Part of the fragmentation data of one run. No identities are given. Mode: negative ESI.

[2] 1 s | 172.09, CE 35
 m/z (Th)    I(rel)
   131.06         2
   156.06        49
   157.06         5
   172.09       100

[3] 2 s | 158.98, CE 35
 m/z (Th)    I(rel)
    57.97        24
    59.97         6
    68.99        14
    86.99         7
    97.06         2
   102.99        65
   103.99         8
   112.98        12
   114.99         3
   130.98       100
   131.98        13
   158.98         4

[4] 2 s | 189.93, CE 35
 m/z (Th)    I(rel)
    61.99         4
    87.92        12
   101.95       100
   102.92        92
   102.95        27
   103.92        16
   117.95         9
   118.92         8
   123.95         3
   143.86        19
   145.94        79
   146.94        19
   161.87         7

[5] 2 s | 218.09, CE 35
 m/z (Th)    I(rel)
   156.06        30
   160.84         2
   172.09       100
   173.09         7

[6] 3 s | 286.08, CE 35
 m/z (Th)    I(rel)
    68.99        63
   112.98       100

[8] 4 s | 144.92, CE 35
 m/z (Th)    I(rel)
    61.99         3
    80.99         5
    81.03         6
    83.05        43
   100.90        25
   101.06        59
   101.95        40
   102.03         2
   102.92       100
   115.92        10
   117.95         5
   118.92         4
   127.04         5
   145.05        27

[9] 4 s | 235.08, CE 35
 m/z (Th)    I(rel)
    61.99       100
    87.92         6
   102.95         3
   103.92        12
   123.95         2
   125.90         2
   132.87         3
   134.86        15
   136.86         8
   146.91         3
   146.94         4
   234.76         4

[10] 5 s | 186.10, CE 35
 m/z (Th)    I(rel)
    61.99        18
    66.01        26
    68.99        38
   102.92        11
   112.98        69
   122.89         2
   125.10        11
   139.87         6
   139.90        11
   140.87         3
   142.94        15
   156.06        32
   157.06         3
   157.86         2
   157.88         3
   186.10       100

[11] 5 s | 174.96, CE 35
 m/z (Th)    I(rel)
    61.99        33
    95.92         2
   118.96        28
   129.05         2
   139.90         3
   146.96       100
   147.96         2
   147.97         7
   158.06         2
   174.96         8

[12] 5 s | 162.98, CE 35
 m/z (Th)    I(rel)
    57.97        68
    61.99        10
    62.01        10
    66.01        57
    87.68         2
    90.00         9
   118.99       100
   119.99         2
   120.01         3
   159.86         2
   162.84        29
   162.90        55
   162.98         4

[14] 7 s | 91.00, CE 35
 m/z (Th)    I(rel)
    54.82        77
    57.07        68
    57.20        71
    62.05        84
    69.50        75
    69.72        86
    80.13        74
    81.67        99
    87.67       100
    87.68        95

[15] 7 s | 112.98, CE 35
 m/z (Th)    I(rel)
    68.99       100
   112.98         6

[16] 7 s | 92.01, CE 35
 m/z (Th)    I(rel)
    53.25        27
    53.42        26
    59.98        40
    62.16        26
    63.69        28
    65.01        70
    65.25        32
    66.00        29
    70.64        28
    79.94        26
    80.04        30
    80.92        31
    87.68       100
    91.88        38

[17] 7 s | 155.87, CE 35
 m/z (Th)    I(rel)
    57.97        90
   113.02         2
   155.87       100

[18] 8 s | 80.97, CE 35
 m/z (Th)    I(rel)
    54.98        10
    55.05        11
    55.08         9
    55.62        10
    56.74        10
    57.69        10
    59.09        10
    59.18        10
    59.53        10
    62.05        12
    62.06        12
    64.94        11
    70.68         9
    71.14        10
    73.53        11
    74.91        10
    80.92       100
    80.97        13

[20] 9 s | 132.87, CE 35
 m/z (Th)    I(rel)
    87.01         1
    89.94         1
   132.87       100
   132.93         1
   133.04         1

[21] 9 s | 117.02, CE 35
 m/z (Th)    I(rel)
    59.01         7
    73.03       100
    74.03         4
    75.01         2
    87.67         3
    87.68         3
    91.88         3
    99.01         9
    99.92         3
   104.98         2
   116.93        21
   116.93         5
   117.02        22
   117.05         3

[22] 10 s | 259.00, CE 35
 m/z (Th)    I(rel)
    57.97        18
    86.00        13
    91.88        19
   102.95        21
   146.94        39
   148.91        26
   154.99       100
   157.87        44
   159.87        51
   168.99        27
   175.00        52
   189.02        33
   190.93        12
   195.00        88
   196.32        12
   221.84        99
   222.84        17
   223.84        64

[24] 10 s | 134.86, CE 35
 m/z (Th)    I(rel)
    61.99         3
    89.02         1
   134.86       100

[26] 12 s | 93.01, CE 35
 m/z (Th)    I(rel)
    51.49        25
    55.01        25
    55.64        27
    55.97        27
    59.69        26
    60.43        27
    63.04        29
    63.63        31
    65.83        32
    66.00       100
    72.26        29
    81.16        32
    87.67        39
    87.68        56
    87.68        34
    89.12        37
    92.93        73
    92.97        59

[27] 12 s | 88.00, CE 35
 m/z (Th)    I(rel)
    50.56        78
    52.27        70
    53.60        78
    54.96        81
    58.09        73
    61.19        76
    64.04        81
    70.34       100
    70.62        96
    70.71        75
    72.13        90
    75.77        78
    77.51        70
    79.51        77
    82.44        77

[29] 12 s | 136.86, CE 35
 m/z (Th)    I(rel)
    91.00         1
    93.03         6
   136.86       100
   137.02         2

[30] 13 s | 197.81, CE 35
 m/z (Th)    I(rel)
    61.99         4
   108.93         9
   160.84        38
   162.84       100
   197.81        85

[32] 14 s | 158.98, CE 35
 m/z (Th)    I(rel)
    57.97        40
    58.98         2
    59.97        10
    68.99        13
    86.99         5
   102.99        61
   103.99         7
   112.98        10
   114.99         2
   130.98       100
   131.98        14
   158.98         4

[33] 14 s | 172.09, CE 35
 m/z (Th)    I(rel)
   131.06         2
   156.06        61
   157.06         6
   172.09       100

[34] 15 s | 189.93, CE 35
 m/z (Th)    I(rel)
    61.99         4
    87.92        10
   101.95       100
   102.92        92
   102.95        27
   103.92        17
   117.95        10
   118.92         8
   123.95         2
   143.86        14
   145.94        72
   146.94        17
   161.87         6

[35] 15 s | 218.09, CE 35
 m/z (Th)    I(rel)
   156.06        15
   172.09       100
   173.09         8

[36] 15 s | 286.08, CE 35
 m/z (Th)    I(rel)
    68.99        77
   112.98       100

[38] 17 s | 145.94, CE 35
 m/z (Th)    I(rel)
    57.97       100
    61.99         7
    87.92         9
   101.95        21
   102.90         6
   102.92        51
   102.95         5
   103.92         4
   117.95         3
   123.95         3
   145.94         3

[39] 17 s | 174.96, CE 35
 m/z (Th)    I(rel)
    61.99        46
    95.92         3
   118.96        44
   129.05         4
   132.87         2
   139.90         7
   146.96       100
   147.96         2
   147.97        10
   158.06         2
   174.95         7

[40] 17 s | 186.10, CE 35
 m/z (Th)    I(rel)
    61.99        21
    66.01        18
    68.99        67
    87.68         2
    91.88         2
    98.95         3
   102.92        25
   112.98        96
   122.89         3
   125.10        20
   139.87         4
   139.90         7
   140.87         4
   142.94        26
   156.06        35
   157.06         4
   157.88         2
   186.10       100

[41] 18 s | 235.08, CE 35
 m/z (Th)    I(rel)
    61.99       100
    87.92         6
   102.95         3
   103.92        14
   118.99         2
   123.95         2
   132.87         2
   134.86         9
   136.86         4
   146.94         5

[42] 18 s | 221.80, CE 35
 m/z (Th)    I(rel)
   123.90       100
   221.80        41

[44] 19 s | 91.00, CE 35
 m/z (Th)    I(rel)
    54.04        64
    62.72        56
    63.59        53
    68.35        62
    72.94        76
    73.20        70
    80.62        65
    81.09       100
    81.16        66

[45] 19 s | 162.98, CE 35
 m/z (Th)    I(rel)
    57.97        72
    61.99         6
    62.01        15
    66.01        28
    90.00         9
   118.99       100
   119.99         3
   120.01         2
   162.84        35
   162.90        45
   162.98         3

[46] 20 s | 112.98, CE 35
 m/z (Th)    I(rel)
    68.99       100
   112.98         5

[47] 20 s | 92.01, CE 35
 m/z (Th)    I(rel)
    50.74        40
    51.10        42
    55.00        42
    55.76        40
    60.31        46
    65.01        69
    66.00        57
    66.27        49
    69.53        49
    87.67        91
    87.68       100
    91.94        69
    92.02        55

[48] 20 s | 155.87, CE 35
 m/z (Th)    I(rel)
    57.97        85
   113.02         2
   155.87       100
   156.06         2

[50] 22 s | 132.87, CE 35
 m/z (Th)    I(rel)
    87.01         1
   104.98         1
   105.04         1
   132.87       100
   133.04         2

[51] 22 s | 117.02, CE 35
 m/z (Th)    I(rel)
    59.01         6
    73.03       100
    74.03         3
    87.68         3
    99.01         8
    99.92         4
   116.93        18
   116.93         3
   117.02        20
   117.05         3

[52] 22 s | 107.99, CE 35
 m/z (Th)    I(rel)
    61.99       100
    95.93         2

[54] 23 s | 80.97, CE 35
 m/z (Th)    I(rel)
    50.41         7
    56.84         6
    57.65         7
    59.93         7
    61.28         6
    62.07         7
    62.91         7
    63.60         6
    80.92       100
    80.97         9

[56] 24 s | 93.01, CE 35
 m/z (Th)    I(rel)
    53.54        32
    55.07        36
    58.74        35
    59.40        33
    62.08        31
    66.00        43
    74.32        33
    75.02        38
    77.60        35
    86.26        35
    87.68        86
    92.93        75
    93.01       100

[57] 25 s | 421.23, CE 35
 m/z (Th)    I(rel)
    80.96       100
   421.23        19

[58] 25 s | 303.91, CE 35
 m/z (Th)    I(rel)
    61.99         3
    87.68         2
    87.68         4
    91.88         2
   101.95        12
   102.92         6
   102.99        20
   114.99         6
   130.98       100
   145.94        22
   158.98        83
   159.84         5
   189.93         8
   203.93         2
   247.92         6
   248.31         3
   259.92         6

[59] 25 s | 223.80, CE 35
 m/z (Th)    I(rel)
   123.90       100
   125.90        87
   178.83         2
   223.80        19

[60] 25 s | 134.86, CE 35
 m/z (Th)    I(rel)
    61.99         2
   134.86       100

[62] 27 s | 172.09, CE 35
 m/z (Th)    I(rel)
   131.06         2
   156.06        52
   157.06         5
   172.09       100

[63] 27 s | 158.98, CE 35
 m/z (Th)    I(rel)
    57.97        36
    59.97         9
    68.99        13
    86.99         6
   102.99        55
   103.99         7
   112.98         8
   114.99         3
   130.98       100
   131.98        13
   158.98         4

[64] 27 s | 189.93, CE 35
 m/z (Th)    I(rel)
    61.99         4
    87.92        10
    89.00         2
   101.95        97
   102.92        96
   102.95        26
   103.92        17
   104.93         2
   117.95        10
   118.92         9
   123.90         2
   123.95         2
   125.90         3
   143.86        17
   145.94       100
   146.94        23
   161.87         7

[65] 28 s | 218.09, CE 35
 m/z (Th)    I(rel)
   156.06        23
   172.09       100
   173.09         7

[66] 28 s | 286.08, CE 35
 m/z (Th)    I(rel)
    68.99        85
   112.98       100

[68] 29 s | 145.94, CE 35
 m/z (Th)    I(rel)
    57.97       100
    61.99         6
    83.05         2
    87.92        17
    89.92         3
    90.93         3
   101.06         3
   101.95        31
   102.90         8
   102.92        83
   102.95         9
   103.92         8
   105.93         2
   117.95         3
   118.92         3
   119.91         3
   123.95         5
   145.94         7

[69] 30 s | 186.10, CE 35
 m/z (Th)    I(rel)
    61.99        23
    66.01        23
    68.99        56
    98.95         3
   102.92        26
   112.98        91
   114.95         3
   122.89         3
   125.10        20
   128.93         2
   139.87         7
   139.90        10
   140.87         4
   142.94        27
   156.06        36
   157.06         4
   157.88         2
   186.10       100

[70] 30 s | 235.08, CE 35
 m/z (Th)    I(rel)
    61.99       100
    87.92         5
   102.95         3
   103.92        11
   125.90         4
   127.90         2
   132.87         2
   134.86        12
   136.86         5
   146.91         2
   146.94         3
   191.83         2
   234.76         3

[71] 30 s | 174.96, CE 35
 m/z (Th)    I(rel)
    61.99        51
   103.92         3
   118.96        36
   129.05         4
   132.87         3
   139.90         7
   146.96       100
   147.96         2
   147.97         9
   158.06         2
   174.95         8

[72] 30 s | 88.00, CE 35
 m/z (Th)    I(rel)
    52.50        57
    53.17        51
    54.45        51
    54.54        62
    62.50        62
    68.06        57
    68.77        57
    70.61        61
    79.25        56
    87.67       100
    88.00        66

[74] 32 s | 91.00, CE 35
 m/z (Th)    I(rel)
    52.38        48
    54.31        49
    55.91        52
    59.21        63
    62.05        53
    62.90        50
    67.75        55
    73.84        59
    81.83        68
    87.68       100

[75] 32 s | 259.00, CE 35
 m/z (Th)    I(rel)
    57.97        15
    68.99         6
    87.68         7
    87.68         9
   102.95        14
   146.94        16
   148.91        18
   154.99        83
   157.87        24
   159.87        18
   168.99        19
   175.00        29
   189.02        19
   195.00        33
   221.84       100
   222.84        20
   223.84        54
   259.02         7

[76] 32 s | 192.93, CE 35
 m/z (Th)    I(rel)
    61.99        11
    79.96         2
    87.68         2
    89.92        27
    90.93       100
    91.93         5
    95.06         2
    96.96         8
   102.95         2
   103.92         2
   105.92         9
   107.92         3
   112.94        10
   127.90         3
   128.99         3
   158.85        42
   164.96         5
   192.95        12

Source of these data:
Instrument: Thermo Q Exactive Orbitrap
Run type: blank
Title: Metabolomic analysis of Axon Regeneration in Xenopus laevis Retina
Repository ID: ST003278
